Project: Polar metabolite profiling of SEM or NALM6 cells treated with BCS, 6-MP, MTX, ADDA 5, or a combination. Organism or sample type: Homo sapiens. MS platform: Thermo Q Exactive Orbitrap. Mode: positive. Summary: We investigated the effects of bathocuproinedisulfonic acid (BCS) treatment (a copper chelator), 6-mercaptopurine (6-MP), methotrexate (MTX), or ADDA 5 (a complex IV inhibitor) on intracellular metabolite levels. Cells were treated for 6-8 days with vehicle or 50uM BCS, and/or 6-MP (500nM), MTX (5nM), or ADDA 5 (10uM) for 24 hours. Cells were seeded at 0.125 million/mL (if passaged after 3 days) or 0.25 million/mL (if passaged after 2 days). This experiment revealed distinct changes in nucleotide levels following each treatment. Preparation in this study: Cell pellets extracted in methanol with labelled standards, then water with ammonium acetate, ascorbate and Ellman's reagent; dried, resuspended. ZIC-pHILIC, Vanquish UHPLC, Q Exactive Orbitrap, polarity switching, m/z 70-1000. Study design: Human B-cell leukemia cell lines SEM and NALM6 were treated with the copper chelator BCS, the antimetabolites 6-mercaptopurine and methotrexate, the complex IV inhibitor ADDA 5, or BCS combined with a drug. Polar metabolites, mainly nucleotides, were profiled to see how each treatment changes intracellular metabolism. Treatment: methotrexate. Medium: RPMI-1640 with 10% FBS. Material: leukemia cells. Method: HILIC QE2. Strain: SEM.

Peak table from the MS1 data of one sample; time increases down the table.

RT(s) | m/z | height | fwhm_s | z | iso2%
174 | 179.027 | 1.9e5 | 30 | - | -
176 | 323.087 | 9.4e5 | 34 | - | -
176 | 768.551 | 8.8e5 | 18 | - | -
176 | 796.619 | 8.6e5 | 9 | - | -
176 | 156.085 | 7.3e5 | 16 | - | -
176 | 351.082 | 4.9e5 | 27 | - | -
176 | 834.600 | 3.6e5 | 7 | 1 | -
176 | 814.630 | 3.6e5 | 7 | - | -
176 | 332.331 | 3.0e5 | 31 | - | -
176 | 136.063 | 2.8e5 | 9 | - | -
176 | 718.538 | 2.2e5 | 21 | - | -
176 | 766.572 | 2.2e5 | 24 | - | -
176 | 388.057 | 2.1e5 | 34 | - | -
176 | 806.567 | 1.8e5 | 31 | - | -
176 | 796.583 | 1.6e5 | 10 | - | -
176 | 278.113 | 1.6e5 | 13 | - | -
176 | 283.175 | 1.5e5 | 16 | - | -
177 | 227.103 | 2.0e5 | 78 | - | -
177 | 162.103 | 1.4e5 | 9 | - | -
179 | 304.299 | 8.2e5 | 34 | 1 | -
179 | 86.084 | 6.6e5 | 18 | - | -
179 | 207.018 | 4.2e5 | 73 | - | -
179 | 157.072 | 1.6e5 | 29 | - | -
179 | 156.991 | 1.5e5 | 13 | - | -
180 | 201.087 | 1.2e6 | 9 | - | -
180 | 227.066 | 1.1e6 | 24 | - | -
180 | 256.093 | 9.6e5 | 18 | - | -
180 | 355.063 | 5.7e5 | 16 | - | -
180 | 280.136 | 5.3e5 | 30 | - | -
180 | 157.035 | 2.5e5 | 12 | - | -
180 | 269.076 | 2.4e5 | 30 | - | -
180 | 268.129 | 2.2e5 | 27 | - | -
180 | 278.074 | 2.0e5 | 9 | - | -
180 | 248.078 | 2.0e5 | 24 | - | -
180 | 220.072 | 1.9e5 | 12 | - | -
180 | 196.080 | 1.8e5 | 19 | - | -
180 | 270.103 | 1.8e5 | 87 | - | -
180 | 256.263 | 1.6e5 | 66 | - | -
180 | 202.180 | 1.3e5 | 10 | - | -
182 | 212.095 | 1.4e6 | 115 | - | -
182 | 134.081 | 3.6e5 | 15 | - | -
182 | 170.118 | 3.5e5 | 28 | - | -
182 | 355.005 | 3.0e5 | 19 | - | -
182 | 193.002 | 2.8e5 | 44 | - | -
182 | 150.128 | 1.9e5 | 59 | - | -
182 | 377.166 | 1.7e5 | 68 | - | -
182 | 306.263 | 1.7e5 | 198 | - | -
182 | 130.159 | 1.6e5 | 82 | - | -
182 | 179.082 | 1.5e5 | 18 | - | -
182 | 116.071 | 1.4e5 | 36 | - | -
183 | 243.097 | 9.8e5 | 22 | - | -
183 | 296.131 | 5.3e5 | 75 | - | -
183 | 325.103 | 4.3e5 | 32 | - | -
183 | 271.092 | 4.1e5 | 24 | - | -
183 | 129.075 | 3.8e5 | 12 | - | -
183 | 80.021 | 3.3e5 | 15 | - | -
183 | 139.988 | 2.9e5 | 21 | - | -
183 | 211.071 | 2.0e5 | 48 | - | -
183 | 352.321 | 1.4e5 | 21 | - | -
185 | 290.087 | 1.3e6 | 15 | - | -
185 | 417.020 | 1.1e6 | 21 | 1 | -
185 | 200.055 | 4.0e5 | 15 | - | -
185 | 120.048 | 3.2e5 | 13 | - | -
185 | 341.043 | 3.2e5 | 22 | - | -
185 | 90.055 | 2.9e5 | 25 | - | -
185 | 316.066 | 2.6e5 | 41 | - | -
185 | 209.013 | 1.7e5 | 61 | - | -
185 | 307.038 | 1.6e5 | 19 | - | -
185 | 214.090 | 1.4e5 | 22 | - | -
186 | 79.019 | 3.2e5 | 10 | - | -
186 | 194.045 | 1.7e5 | 18 | - | -
186 | 327.118 | 1.7e5 | 57 | - | -
186 | 79.019 | 1.6e5 | 10 | - | -
188 | 120.066 | 5.3e5 | 37 | - | -
188 | 114.055 | 3.5e5 | 13 | - | -
188 | 208.108 | 2.0e5 | 61 | - | -
188 | 203.104 | 1.7e5 | 27 | - | -
189 | 340.113 | 7.5e5 | 37 | - | -
189 | 396.085 | 7.5e5 | 27 | - | -
189 | 156.066 | 5.2e5 | 47 | - | -
189 | 180.113 | 4.1e5 | 24 | - | -
189 | 253.104 | 3.6e5 | 65 | - | -
189 | 547.059 | 3.3e5 | 35 | - | -
189 | 338.341 | 2.7e5 | 22 | - | -
189 | 285.094 | 2.6e5 | 81 | - | -
189 | 84.509 | 2.3e5 | 13 | - | -
189 | 554.107 | 2.2e5 | 44 | - | -
189 | 246.170 | 2.0e5 | 19 | - | -
189 | 216.087 | 2.0e5 | 31 | - | -
189 | 267.097 | 1.8e5 | 18 | - | -
189 | 112.039 | 1.7e5 | 31 | - | -
189 | 680.478 | 1.6e5 | 19 | - | -
189 | 813.683 | 1.4e5 | 21 | - | -
189 | 235.130 | 1.3e5 | 24 | - | -
191 | 232.081 | 6.2e5 | 28 | - | -
191 | 132.066 | 3.4e5 | 22 | - | -
191 | 200.103 | 1.4e5 | 16 | - | -
191 | 240.109 | 1.4e5 | 19 | - | -
191 | 97.040 | 1.3e5 | 35 | - | -
192 | 99.068 | 3.6e5 | 16 | - | -
